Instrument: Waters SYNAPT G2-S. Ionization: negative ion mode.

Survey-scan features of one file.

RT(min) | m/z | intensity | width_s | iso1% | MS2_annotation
5.17 | 265.106 | 4.7e3 | 16 | 20 | C12H18NaO5-
5.17 | 433.206 | 2.8e3 | 36 | 28 |
5.17 | 493.168 | 2.1e3 | 16 | - |
5.17 | 549.116 | 1.8e3 | 25 | - |
5.17 | 361.150 | 1.7e3 | 23 | 25 |
5.25 | 273.170 | 5.5e3 | 12 | - |
5.25 | 263.129 | 5.0e3 | 23 | - |
5.25 | 455.154 | 3.6e3 | 12 | - |
5.25 | 355.103 | 2.7e3 | 28 | 19 |
5.25 | 145.931 | 1.8e3 | 105 | 13 |
5.30 | 567.170 | 3.1e4 | 28 | 26 |
5.30 | 477.102 | 1.3e4 | 25 | 26 | C22H21O12-
5.30 | 499.084 | 4.8e3 | 20 | 27 |
5.30 | 635.157 | 3.2e3 | 20 | 33 |
5.30 | 221.080 | 2.9e3 | 20 | - |
5.30 | 155.108 | 2.1e3 | 20 | - |
5.36 | 413.163 | 2.4e4 | 12 | - |
5.36 | 437.108 | 1.1e4 | 12 | - |
5.36 | 448.161 | 3.6e3 | 25 | - |
5.36 | 481.149 | 1.9e3 | 15 | - |
5.44 | 285.043 | 2.3e3 | 16 | - |
5.50 | 383.170 | 8.0e3 | 16 | - |
5.50 | 273.170 | 4.7e3 | 16 | - |
5.50 | 409.186 | 4.7e3 | 16 | - |
5.50 | 112.986 | 3.2e3 | 65 | - |
5.50 | 405.175 | 2.2e3 | 13 | - |
5.50 | 274.111 | 2.1e3 | 25 | - |
5.58 | 199.098 | 5.0e3 | 25 | - |
5.58 | 221.080 | 2.8e3 | 37 | 18 |
5.58 | 185.119 | 2.1e3 | 13 | - |
5.63 | 439.160 | 2.8e5 | 12 | 19 | C21H27O10-
5.63 | 461.142 | 6.1e4 | 16 | 21 |
5.63 | 473.144 | 3.9e4 | 16 | 26 |
5.63 | 451.123 | 3.9e3 | 20 | - |
5.63 | 383.135 | 2.7e3 | 20 | - |
5.63 | 445.190 | 2.6e3 | 25 | - |
5.63 | 385.169 | 2.0e3 | 25 | - |
5.63 | 219.066 | 1.9e3 | 20 | - |
5.71 | 377.180 | 3.2e3 | 15 | 29 |
5.71 | 449.201 | 3.2e3 | 15 | - |
5.71 | 401.145 | 3.0e3 | 20 | 23 |
5.71 | 243.124 | 2.7e3 | 37 | - |
5.71 | 387.191 | 2.1e3 | 25 | - |
5.77 | 369.118 | 1.3e4 | 28 | - |
5.77 | 413.163 | 1.2e4 | 15 | - |
5.77 | 400.142 | 3.3e3 | 12 | - |
5.77 | 437.143 | 1.8e3 | 33 | - |
5.83 | 347.170 | 9.7e4 | 15 | - |
5.83 | 385.186 | 1.1e4 | 15 | - |
5.83 | 383.170 | 7.4e3 | 15 | - |
5.83 | 345.155 | 5.2e3 | 32 | 16 |
5.83 | 453.174 | 1.9e3 | 17 | - |
5.91 | 198.114 | 2.4e4 | 13 | - |
5.91 | 283.118 | 1.5e4 | 13 | - |
5.91 | 471.197 | 2.8e3 | 25 | - |
5.91 | 409.147 | 2.4e3 | 33 | - |
5.91 | 435.223 | 2.0e3 | 20 | - |
5.97 | 477.233 | 1.4e4 | 17 | 24 |
5.97 | 199.097 | 1.1e4 | 17 | - |
5.97 | 365.067 | 2.9e3 | 28 | - |
5.97 | 445.203 | 2.4e3 | 49 | - |
5.97 | 412.204 | 2.2e3 | 74 | - |
5.97 | 445.171 | 2.0e3 | 21 | - |
5.97 | 413.143 | 1.8e3 | 33 | - |
5.97 | 355.048 | 1.7e3 | 33 | - |
6.05 | 541.264 | 6.4e5 | 17 | 25 |
6.05 | 495.222 | 2.6e5 | 13 | - |
6.05 | 517.204 | 4.0e4 | 28 | - |
6.05 | 609.251 | 3.8e4 | 17 | - |
6.05 | 445.207 | 1.3e4 | 21 | 23 |
6.05 | 413.217 | 1.2e4 | 21 | - |
6.05 | 427.159 | 1.1e4 | 20 | 21 |
6.05 | 497.231 | 9.8e3 | 17 | - |
6.05 | 363.202 | 4.5e3 | 17 | - |
6.05 | 448.160 | 3.3e3 | 25 | - |
6.05 | 407.191 | 2.8e3 | 25 | - |
6.05 | 449.142 | 2.5e3 | 17 | - |
6.05 | 274.111 | 2.5e3 | 17 | - |
6.05 | 259.181 | 2.3e3 | 24 | - |
6.11 | 503.191 | 8.9e4 | 17 | - |
6.11 | 297.134 | 3.3e4 | 20 | - |
6.11 | 439.160 | 2.3e4 | 13 | 24 |
6.11 | 453.175 | 2.2e4 | 17 | - |
6.11 | 201.113 | 7.0e3 | 20 | 11 |
6.11 | 317.123 | 5.1e3 | 17 | - |
6.11 | 385.111 | 2.3e3 | 17 | - |
6.11 | 443.190 | 2.3e3 | 24 | - |
6.19 | 383.152 | 2.4e4 | 12 | 21 |
6.19 | 387.201 | 1.7e4 | 12 | - |
6.19 | 537.232 | 1.3e4 | 20 | 29 |
6.19 | 431.190 | 1.0e4 | 20 | 24 |
6.19 | 429.211 | 9.1e3 | 37 | 26 |
6.19 | 389.216 | 8.9e3 | 12 | - |
6.19 | 377.180 | 7.2e3 | 12 | - |
6.19 | 363.164 | 4.6e3 | 32 | - |
6.19 | 223.096 | 4.6e3 | 20 | - |
6.19 | 411.164 | 3.0e3 | 29 | 33 |
6.19 | 403.159 | 2.5e3 | 20 | - |
6.19 | 497.199 | 1.8e3 | 46 | 31 |
6.25 | 462.175 | 4.0e4 | 24 | 26 |
6.25 | 567.169 | 8.7e3 | 17 | - |
6.25 | 505.261 | 7.8e3 | 20 | - |
6.25 | 447.221 | 5.0e3 | 25 | 27 |
6.25 | 577.224 | 5.0e3 | 12 | - |
6.25 | 431.226 | 4.4e3 | 24 | - |
6.25 | 528.287 | 4.1e3 | 29 | - |
6.25 | 246.074 | 3.4e3 | 25 | 25 |
6.25 | 179.107 | 2.9e3 | 20 | - |
6.25 | 344.155 | 2.6e3 | 12 | - |
6.25 | 361.149 | 2.0e3 | 46 | - |
6.31 | 433.206 | 1.0e5 | 20 | 18 | C20H33O10-
6.31 | 509.237 | 4.8e4 | 16 | 25 |
6.31 | 385.167 | 3.6e4 | 16 | 22 |
6.31 | 155.108 | 1.6e4 | 34 | - |
6.31 | 327.143 | 1.6e4 | 16 | 17 |
6.31 | 455.188 | 1.4e4 | 12 | - |
6.31 | 425.180 | 9.4e3 | 16 | - |
6.31 | 525.231 | 3.7e3 | 29 | - |
6.31 | 357.099 | 3.6e3 | 20 | - |
6.31 | 267.123 | 2.7e3 | 24 | - |
6.31 | 548.305 | 2.7e3 | 29 | 29 |
6.31 | 503.246 | 2.4e3 | 32 | - |
6.39 | 539.247 | 5.3e5 | 25 | 25 |
6.39 | 387.164 | 7.2e4 | 17 | 17 |
6.39 | 607.234 | 2.8e4 | 16 | - |
6.39 | 213.113 | 1.8e4 | 17 | - |
6.39 | 273.170 | 8.1e3 | 17 | 10 |
6.39 | 523.252 | 5.7e3 | 17 | 35 |
6.39 | 295.166 | 3.6e3 | 24 | - |
6.39 | 483.257 | 3.4e3 | 37 | 34 |
6.39 | 547.214 | 3.2e3 | 32 | - |
6.39 | 405.174 | 3.1e3 | 29 | - |
6.39 | 407.133 | 3.1e3 | 12 | - |
6.39 | 593.254 | 2.8e3 | 29 | - |
6.39 | 314.142 | 2.2e3 | 34 | - |
6.39 | 215.038 | 1.9e3 | 20 | - |
6.45 | 352.084 | 2.5e5 | 25 | 15 | C16H18NO6S-
6.45 | 481.242 | 1.7e5 | 22 | 23 |
6.45 | 272.128 | 5.1e4 | 17 | - |
6.45 | 511.252 | 2.8e4 | 17 | 30 |
6.45 | 341.123 | 2.7e4 | 17 | 17 |
6.45 | 453.174 | 1.5e4 | 13 | - |
6.45 | 165.092 | 1.3e4 | 17 | - |
6.45 | 549.228 | 1.1e4 | 22 | - |
6.45 | 411.200 | 1.0e4 | 29 | - |
6.45 | 409.109 | 7.9e3 | 22 | - |
6.45 | 407.278 | 6.2e3 | 17 | - |
6.45 | 507.206 | 4.8e3 | 17 | - |
6.45 | 385.149 | 3.5e3 | 25 | 23 |
6.45 | 415.231 | 3.4e3 | 32 | - |
6.45 | 579.238 | 3.0e3 | 29 | - |
6.45 | 427.159 | 2.9e3 | 29 | - |
6.45 | 469.168 | 2.5e3 | 25 | - |
6.45 | 233.080 | 2.4e3 | 34 | - |
6.45 | 531.279 | 2.3e3 | 24 | - |
6.45 | 359.169 | 2.1e3 | 29 | - |
6.45 | 311.149 | 1.9e3 | 17 | - |
6.53 | 343.139 | 1.4e5 | 13 | - |
6.53 | 525.268 | 4.6e4 | 25 | 27 |
6.53 | 389.179 | 1.1e4 | 37 | 25 |
6.53 | 411.126 | 1.1e4 | 22 | - |
6.53 | 183.102 | 4.2e3 | 37 | - |
6.53 | 162.023 | 3.2e3 | 29 | - |
6.53 | 377.216 | 2.4e3 | 20 | - |
6.53 | 463.253 | 2.2e3 | 22 | - |
6.53 | 403.195 | 1.9e3 | 46 | - |
6.59 | 405.117 | 1.5e6 | 12 | 19 |
6.59 | 811.240 | 4.9e5 | 12 | 38 |
6.59 | 175.025 | 2.5e5 | 17 | 5 |
6.59 | 833.222 | 1.8e5 | 12 | 37 |
6.59 | 479.227 | 1.5e5 | 17 | 22 |
6.59 | 113.024 | 1.4e5 | 17 | 5 |
6.59 | 169.066 | 1.0e5 | 20 | - |
6.59 | 640.331 | 3.3e4 | 25 | - |
6.59 | 170.072 | 3.1e4 | 20 | - |
6.59 | 624.335 | 1.8e4 | 13 | - |
6.59 | 413.199 | 1.6e4 | 24 | - |
6.59 | 505.042 | 1.5e4 | 12 | - |
6.59 | 505.263 | 1.5e4 | 25 | 25 |
6.59 | 369.173 | 1.4e4 | 17 | - |
6.59 | 527.281 | 1.3e4 | 13 | - |
6.59 | 131.035 | 1.0e4 | 17 | - |
6.59 | 133.014 | 7.3e3 | 12 | - |
6.59 | 387.107 | 4.7e3 | 20 | - |
6.59 | 157.014 | 4.0e3 | 17 | - |
6.59 | 457.205 | 3.9e3 | 41 | - |
6.59 | 504.033 | 2.8e3 | 12 | - |
6.59 | 331.138 | 2.2e3 | 20 | - |
6.59 | 379.211 | 1.8e3 | 29 | - |
6.67 | 193.035 | 1.6e5 | 16 | 6 |
6.67 | 467.190 | 7.7e4 | 20 | - |
6.67 | 473.104 | 4.4e4 | 16 | 21 |
6.67 | 415.195 | 2.9e4 | 24 | 20 |
6.67 | 229.087 | 2.4e4 | 25 | - |
6.67 | 185.097 | 2.2e4 | 20 | - |
6.67 | 581.257 | 1.2e4 | 25 | - |
6.67 | 567.278 | 1.1e4 | 16 | 32 |
6.67 | 103.003 | 4.2e3 | 16 | - |
6.67 | 541.091 | 3.2e3 | 16 | - |
6.67 | 367.210 | 2.3e3 | 25 | - |
